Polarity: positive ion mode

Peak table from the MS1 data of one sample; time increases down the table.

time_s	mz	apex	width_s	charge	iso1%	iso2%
1019	512.520	3.3e1	6	-	-	-
1019	492.449	1.7e1	4	-	-	-
1020	545.474	3.3e1	7	-	-	-
1020	514.522	1.9e1	2	-	-	-
1020	652.666	5.2e1	4	-	-	-
1020	360.326	5.1e1	4	-	-	-
1020	697.650	3.9e1	6	-	-	-
1021	284.186	5.5e1	3	-	-	-
1021	629.563	3.6e1	4	-	-	-
1021	193.158	3.6e1	2	-	-	-
1021	429.313	3.0e1	5	-	-	-
1021	556.463	2.4e1	4	-	-	-
1021	136.023	1.6e1	5	-	-	-
1021	788.789	1.1e1	5	-	-	-
1021	508.481	4.7e1	29	-	-	-
1022	685.626	3.3e1	7	-	-	-
1022	667.678	2.2e1	5	-	-	-
1022	341.270	2.2e1	5	-	-	-
1022	665.624	5.2e1	4	-	-	-
1022	510.494	5.1e1	17	-	-	-
1022	524.506	5.1e1	5	-	-	-
1022	671.624	4.3e1	6	-	-	-
1022	419.306	2.8e1	4	-	-	-
1022	466.418	2.5e1	3	-	-	-
1022	571.596	1.8e1	5	-	-	-
1023	601.533	6.0e1	5	-	-	-
1023	649.634	5.8e1	9	-	-	-
1023	700.651	5.5e1	4	-	-	-
1023	698.650	5.3e1	6	-	-	-
1023	549.514	5.0e1	4	-	-	-
1023	520.473	4.3e1	5	-	-	-
1023	546.494	4.2e1	9	-	-	-
1023	583.585	4.0e1	7	-	-	-
1023	718.704	3.8e1	3	-	-	-
1023	513.405	1.2e1	4	-	-	-
1023	642.585	5.8e1	5	-	-	-
1023	631.576	5.6e1	10	-	-	-
1023	696.650	5.4e1	5	-	-	-
1023	586.518	5.3e1	8	-	-	-
1023	673.617	4.9e1	9	-	-	-
1023	655.601	4.7e1	11	-	-	-
1023	561.514	4.3e1	4	-	-	-
1023	639.645	3.6e1	6	-	-	-
1023	558.501	3.1e1	5	-	-	-
1024	647.611	5.7e1	4	-	-	-
1024	615.550	5.6e1	4	-	-	-
1024	401.284	5.0e1	9	-	-	-
1024	357.259	4.3e1	5	-	-	-
1024	102.090	2.8e1	25	-	-	-
1024	557.469	2.6e1	5	-	-	-
1024	504.451	2.0e1	4	-	-	-
1024	499.402	1.5e1	3	-	-	-
1024	663.652	6.0e1	5	-	-	-
1024	560.516	6.0e1	8	-	-	-
1024	589.531	6.0e1	9	-	-	-
1024	659.613	5.6e1	8	-	-	-
1024	553.550	4.7e1	9	-	-	-
1024	570.585	3.8e1	6	-	-	-
1024	529.423	2.8e1	6	-	-	-
1024	705.544	2.7e1	3	-	-	-
1024	518.454	2.5e1	7	-	-	-
1024	414.271	2.4e1	4	-	-	-
1024	678.490	2.1e1	8	-	-	-
1025	706.687	6.1e1	5	-	-	-
1025	522.497	5.8e1	41	-	-	-
1025	628.582	5.6e1	7	-	-	-
1025	413.271	5.4e1	5	-	-	-
1025	532.472	4.6e1	4	-	-	-
1025	654.604	4.3e1	6	-	-	-
1025	496.482	4.1e1	5	-	-	-
1025	709.672	3.6e1	5	-	-	-
1025	129.988	2.6e1	5	-	-	-
1025	478.434	2.2e1	5	-	-	-
1025	645.605	5.7e1	9	-	-	-
1025	656.608	5.3e1	6	-	-	-
1025	689.658	4.7e1	8	-	-	-
1025	691.685	4.3e1	5	-	-	-
1025	445.317	3.8e1	9	-	-	-
1025	385.289	3.1e1	3	-	-	-
1025	341.262	1.7e1	5	-	-	-
1025	384.343	1.1e1	6	-	-	-
1026	716.686	4.8e1	11	-	-	-
1026	679.693	3.7e1	7	-	-	-
1026	506.468	3.6e1	5	-	-	-
1026	556.594	3.1e1	5	-	-	-
1026	103.957	2.6e1	14	-	-	-
1026	273.172	2.2e1	8	-	-	-
1026	714.668	4.7e1	9	-	-	-
1026	539.523	4.5e1	5	-	-	-
1026	670.615	4.3e1	5	-	-	-
1026	573.505	4.2e1	7	-	-	-
1026	712.676	3.7e1	4	-	-	-
1026	725.699	2.5e1	5	-	-	-
1026	467.435	1.4e1	3	-	-	-
1027	642.595	5.6e1	4	-	-	-
1027	441.312	4.8e1	5	-	-	-
1027	525.515	4.4e1	13	-	-	-
1027	313.237	3.0e1	11	-	-	-
1027	659.609	6.0e1	5	-	-	-
1027	661.636	5.7e1	4	-	-	-
1027	357.255	4.4e1	4	-	-	-
1027	102.129	3.5e1	12	-	-	-
1027	752.708	3.4e1	4	-	-	-
1027	528.420	2.9e1	9	-	-	-
1027	541.548	2.6e1	12	-	-	-
1027	407.337	1.8e1	4	-	-	-
1028	675.649	5.8e1	5	-	-	-
1028	600.528	5.4e1	5	-	-	-
1028	673.632	5.0e1	10	-	-	-
1028	641.586	4.2e1	4	-	-	-
1028	639.655	3.7e1	9	-	-	-
1028	429.321	2.7e1	5	-	-	-
1028	393.296	2.1e1	8	-	-	-
1028	567.566	4.6e1	5	-	-	-
1028	699.630	4.6e1	7	-	-	-
1028	547.494	3.7e1	5	-	-	-
1028	484.476	2.4e1	3	-	-	-
1029	563.529	5.5e1	6	-	-	-
1029	665.668	4.7e1	10	-	-	-
1029	399.304	4.6e1	10	-	-	-
1029	679.670	4.3e1	3	-	-	-
1029	146.982	4.2e1	25	-	-	-
1029	703.684	3.9e1	7	-	-	-
1029	445.311	3.7e1	4	-	-	-
1029	745.620	3.3e1	5	-	-	-
1029	494.471	3.1e1	4	-	-	-
1029	265.964	2.5e1	4	-	-	-
1029	715.699	2.3e1	5	-	-	-
1029	413.264	4.3e1	7	-	-	-
1029	730.692	4.1e1	4	-	-	-
1029	103.960	2.9e1	9	-	-	-
1029	371.268	2.9e1	4	-	-	-
1029	526.424	2.2e1	4	-	-	-
1029	112.087	1.5e1	5	-	-	-
1030	601.525	4.8e1	7	-	-	-
1030	570.487	4.3e1	3	-	-	-
1030	586.523	4.2e1	3	-	-	-
1030	102.095	2.5e1	3	-	-	-
1030	483.457	2.0e1	5	-	-	-
1030	671.615	5.1e1	9	-	-	-
1030	556.572	3.0e1	3	-	-	-
1031	701.411	5.4e1	5	-	-	-
1031	512.513	5.0e1	12	1	43	-
1031	571.479	4.0e1	2	-	-	-
1031	756.688	3.3e1	4	-	-	-
1031	705.696	3.2e1	6	-	-	-
1031	734.519	2.4e1	4	-	-	-
1031	675.634	5.4e1	4	-	-	-
1031	553.547	5.3e1	6	-	-	-
1031	419.321	4.8e1	7	-	-	-
1031	627.565	4.5e1	7	-	-	-
1031	573.499	4.1e1	4	-	-	-
1031	844.634	3.8e1	4	-	-	-
1031	585.512	3.0e1	6	-	-	-
1031	406.327	2.7e1	4	-	-	-
1031	466.417	2.5e1	5	-	-	-
1031	371.276	2.5e1	4	-	-	-
1031	495.473	2.2e1	8	-	-	-
1031	459.337	2.0e1	6	-	-	-
1031	797.691	1.5e1	4	-	-	-
1031	661.518	1.5e1	5	-	-	-
1031	848.675	1.1e1	5	-	-	-
1032	419.315	5.2e1	7	-	-	-
1032	551.533	4.6e1	7	-	-	-
1032	519.464	3.1e1	5	-	-	-
1032	491.433	2.3e1	9	-	-	-
1032	631.584	5.7e1	7	-	-	-
1032	182.191	5.5e1	7	-	-	-
1032	586.515	5.0e1	3	-	-	-
1032	445.317	3.7e1	15	-	-	-
1032	569.581	3.5e1	4	-	-	-
1032	544.468	3.0e1	4	-	-	-
1032	505.446	2.8e1	11	-	-	-
1032	722.530	2.7e1	3	-	-	-
1032	507.467	2.5e1	3	-	-	-
1032	408.360	2.4e1	4	-	-	-
1032	485.369	2.0e1	3	-	-	-
1033	572.511	4.5e1	6	-	-	-
1033	627.552	4.4e1	5	-	-	-
1033	585.501	3.7e1	3	-	-	-
1033	421.331	3.6e1	7	-	-	-
1033	341.269	2.0e1	3	-	-	-
1034	524.506	5.8e1	9	-	-	-
1034	551.517	5.0e1	5	-	-	-
1034	546.492	4.7e1	16	-	-	-
1034	525.503	3.4e1	4	-	-	-
1034	598.623	3.3e1	4	-	-	-
1034	528.423	2.7e1	4	-	-	-
1034	619.443	2.1e1	5	-	-	-
1034	484.379	1.9e1	6	-	-	-
1034	682.642	5.7e1	3	-	-	-
1034	429.319	3.8e1	4	-	-	-
1034	514.533	2.6e1	5	-	-	-
1034	481.437	1.8e1	8	-	-	-
1035	615.543	6.1e1	4	-	-	-
1035	401.292	4.8e1	4	-	-	-
1035	357.262	4.5e1	5	-	-	-
1035	487.369	4.3e1	5	-	-	-
1035	339.342	4.0e1	8	-	-	-
1035	583.485	2.7e1	6	-	-	-
1035	438.380	2.3e1	4	-	-	-
1035	129.991	2.2e1	6	-	-	-
1035	444.341	1.8e1	3	-	-	-
1035	589.536	6.0e1	11	-	-	-
1035	526.524	5.5e1	23	-	-	-
1035	667.684	3.4e1	6	-	-	-
1035	684.201	3.3e1	3	1	54	-
1035	265.959	2.4e1	5	-	-	-
1035	530.455	2.2e1	5	-	-	-
1035	513.422	1.9e1	4	-	-	-
1035	407.336	1.6e1	3	-	-	-
1036	694.681	5.7e1	6	-	-	-
1036	656.600	4.8e1	4	-	-	-
1036	745.621	2.3e1	5	-	-	-
1036	359.237	1.3e1	5	-	-	-
1036	443.330	5.0e1	20	-	-	-
1036	671.601	4.8e1	4	-	-	-
1036	575.519	4.7e1	4	-	-	-
1036	523.495	3.9e1	5	-	-	-
1037	643.576	5.8e1	14	-	-	-
1037	561.509	4.9e1	15	-	-	-
1037	732.705	3.8e1	5	-	-	-
1037	712.683	3.1e1	4	-	-	-
1037	754.703	3.0e1	6	-	-	-
1037	696.655	5.8e1	7	-	-	-
1037	683.626	4.5e1	7	-	-	-
1037	584.609	3.8e1	14	-	-	-
1037	158.964	1.9e1	4	-	-	-
1038	565.546	6.0e1	7	-	-	-
1038	551.521	6.0e1	5	-	-	-
1038	671.618	4.6e1	6	-	-	-
1038	494.465	3.2e1	7	-	-	-
1038	669.593	4.8e1	3	-	-	-
1038	705.499	2.7e1	3	-	-	-
1038	736.533	2.5e1	4	-	-	-
1038	103.953	2.1e1	3	-	-	-
1039	700.643	6.0e1	5	-	-	-
1039	716.670	5.8e1	4	-	-	-
1039	406.326	2.8e1	5	-	-	-
1039	506.464	2.8e1	8	-	-	-
1039	491.424	2.3e1	7	-	-	-
1039	684.199	1.7e1	3	-	-	-
1039	771.661	1.3e1	5	-	-	-
1039	560.507	5.5e1	12	-	-	-
1039	702.680	5.3e1	6	-	-	-
1039	549.507	5.2e1	12	-	-	-
1039	520.482	4.4e1	6	-	-	-
1039	498.495	3.6e1	5	-	-	-
1039	514.525	2.3e1	5	-	-	-
1040	659.606	5.7e1	8	-	-	-
1040	704.698	5.3e1	6	-	-	-
1040	673.635	4.7e1	9	-	-	-
1040	512.505	4.6e1	11	-	-	-
1040	553.542	4.4e1	4	-	-	-
1040	102.127	3.3e1	6	-	-	-
1040	742.684	3.3e1	5	-	-	-
1040	525.519	3.1e1	4	-	-	-
1040	421.341	2.6e1	4	-	-	-
1040	391.286	2.6e1	4	-	-	-
1040	226.952	2.6e1	5	-	-	-
1040	518.471	2.4e1	3	-	-	-
1040	751.711	2.1e1	8	-	-	-
1041	583.506	2.8e1	5	-	-	-
1041	556.577	2.7e1	7	-	-	-
1041	765.740	1.8e1	3	-	-	-
1041	524.523	5.2e1	4	-	-	-
1041	533.476	4.7e1	16	-	-	-
1041	413.267	4.0e1	5	-	-	-
1041	558.485	3.4e1	4	-	-	-
1041	466.411	2.5e1	6	-	-	-
1041	509.490	2.2e1	5	-	-	-
1042	675.643	5.4e1	5	-	-	-
1042	709.516	5.2e1	6	-	-	-
1042	558.496	4.4e1	13	-	-	-
1042	746.722	4.3e1	7	-	-	-
1042	723.711	2.9e1	5	-	-	-
1042	103.956	2.5e1	7	-	-	-
1042	530.472	2.5e1	7	-	-	-
1042	516.439	1.5e1	4	-	-	-
1042	614.548	5.8e1	7	-	-	-
1042	579.547	5.4e1	4	-	-	-
1042	473.354	2.5e1	7	-	-	-
1042	621.417	2.3e1	5	-	-	-
1043	565.540	5.8e1	23	-	-	-
1043	146.980	4.9e1	10	-	-	-
1043	698.653	4.4e1	3	-	-	-
1043	496.474	3.7e1	5	-	-	-
1043	422.374	2.8e1	4	-	-	-
1043	408.366	2.2e1	6	-	-	-
1043	527.417	1.8e1	8	-	-	-
1043	549.513	5.7e1	6	-	-	-
1043	670.625	5.0e1	8	-	-	-
1043	401.291	3.7e1	6	-	-	-
1043	217.108	2.7e1	4	-	-	-
1043	484.382	2.5e1	5	-	-	-
1044	524.505	5.2e1	4	-	-	-
1044	655.588	4.8e1	6	-	-	-
1044	687.637	4.6e1	12	-	-	-
1044	689.649	4.4e1	4	-	-	-
1044	508.480	4.2e1	8	-	-	-
1044	597.615	3.6e1	3	-	-	-
1044	543.458	2.7e1	4	-	-	-
1044	158.962	1.4e1	6	-	-	-
1044	570.471	4.0e1	8	-	-	-
1044	438.386	2.6e1	10	-	-	-
1044	493.437	2.3e1	7	-	-	-
1044	226.957	2.2e1	7	-	-	-
1044	304.971	2.2e1	8	-	-	-
1044	821.582	1.9e1	5	-	-	-
1044	816.649	1.8e1	5	-	-	-
1044	498.398	1.2e1	4	-	-	-
1045	535.494	4.6e1	24	-	-	-
1045	509.477	3.2e1	12	-	-	-
1045	556.446	2.1e1	3	-	-	-
1045	778.691	1.6e1	4	-	-	-
1045	659.617	5.7e1	9	-	-	-
1045	601.538	5.1e1	5	-	-	-
1045	641.583	4.6e1	7	-	-	-
1045	698.635	4.3e1	2	-	-	-
1045	559.486	4.3e1	15	-	-	-
1045	523.497	4.2e1	10	-	-	-
1045	528.408	3.1e1	10	-	-	-
1045	556.584	2.9e1	4	-	-	-
1045	612.537	2.9e1	5	-	-	-
1046	563.529	5.5e1	12	-	-	-
1046	587.511	5.0e1	6	-	-	-
1046	539.528	4.3e1	12	-	-	-
1046	102.089	2.6e1	8	-	-	-
1046	664.465	2.5e1	6	-	-	-
1046	495.473	2.1e1	6	-	-	-
1046	768.710	1.9e1	5	-	-	-
1046	656.599	5.9e1	9	-	-	-
1046	537.507	5.1e1	7	-	-	-
1046	669.605	5.0e1	4	-	-	-
1046	613.522	4.1e1	9	-	-	-
1047	677.669	5.1e1	8	-	-	-
1047	710.673	4.7e1	3	-	-	-
1047	726.679	4.2e1	12	-	-	-
1047	487.362	3.7e1	9	-	-	-
1047	525.507	3.6e1	3	-	-	-
1047	491.430	2.2e1	4	-	-	-
1047	459.330	2.2e1	7	-	-	-
1047	585.615	1.7e1	5	-	-	-
1047	466.436	1.7e1	3	-	-	-
1047	407.338	1.3e1	4	-	-	-
1047	601.529	5.6e1	4	-	-	-
1047	575.526	5.3e1	9	-	-	-
1047	730.702	3.8e1	5	-	-	-
1047	765.521	3.0e1	6	-	-	-
1047	541.547	2.8e1	4	-	-	-
1048	697.637	4.5e1	4	-	-	-
1048	740.676	3.1e1	3	-	-	-
1048	217.103	2.8e1	6	-	-	-
1048	696.657	5.8e1	9	-	-	-
1048	573.504	4.8e1	16	-	-	-
1048	627.563	4.2e1	6	-	-	-
1048	709.513	3.9e1	7	-	-	-
1048	663.453	3.8e1	7	-	-	-
1048	544.478	3.2e1	11	-	-	-
1048	511.494	3.1e1	6	-	-	-
1048	385.286	2.5e1	4	-	-	-
1048	847.672	1.5e1	6	-	-	-
1049	615.546	6.0e1	13	-	-	-
1049	675.654	5.9e1	10	-	-	-
1049	546.486	4.7e1	4	-	-	-
1049	728.669	4.4e1	5	-	-	-
1049	496.479	3.8e1	9	-	-	-
1049	401.293	3.7e1	4	-	-	-
1049	419.317	2.5e1	3	-	-	-
1049	497.481	2.1e1	3	-	-	-
1049	421.329	2.0e1	9	-	-	-
1049	527.533	1.9e1	8	-	-	-
1049	327.244	1.5e1	6	-	-	-
1049	547.492	4.8e1	12	-	-	-
1049	546.497	4.6e1	6	-	-	-
1049	519.458	3.3e1	4	-	-	-
1050	714.647	5.6e1	3	-	-	-
1050	512.518	3.6e1	5	-	-	-
1050	493.448	2.4e1	8	-	-	-
1050	733.739	2.0e1	5	-	-	-
1050	718.699	5.2e1	4	-	-	-
1050	526.533	5.2e1	5	-	-	-
1050	661.462	4.9e1	3	-	-	-
1050	687.643	4.3e1	5	-	-	-
1050	738.689	3.8e1	9	-	-	-
1050	756.689	3.8e1	6	-	-	-
1050	129.987	3.0e1	20	-	-	-
1050	313.239	2.8e1	4	-	-	-
1050	743.504	1.4e1	4	-	-	-
1051	625.649	3.0e1	5	-	-	-
1051	695.483	1.6e1	4	-	-	-
1051	532.352	1.3e1	5	-	-	-
1051	567.561	6.0e1	7	-	-	-
1051	629.568	5.4e1	6	-	-	-
1051	553.538	5.3e1	7	-	-	-
1051	561.511	4.6e1	7	-	-	-
1051	537.518	4.6e1	4	-	-	-
1051	555.560	3.8e1	8	-	-	-
1051	740.683	3.7e1	4	-	-	-
1051	669.614	3.7e1	3	-	-	-
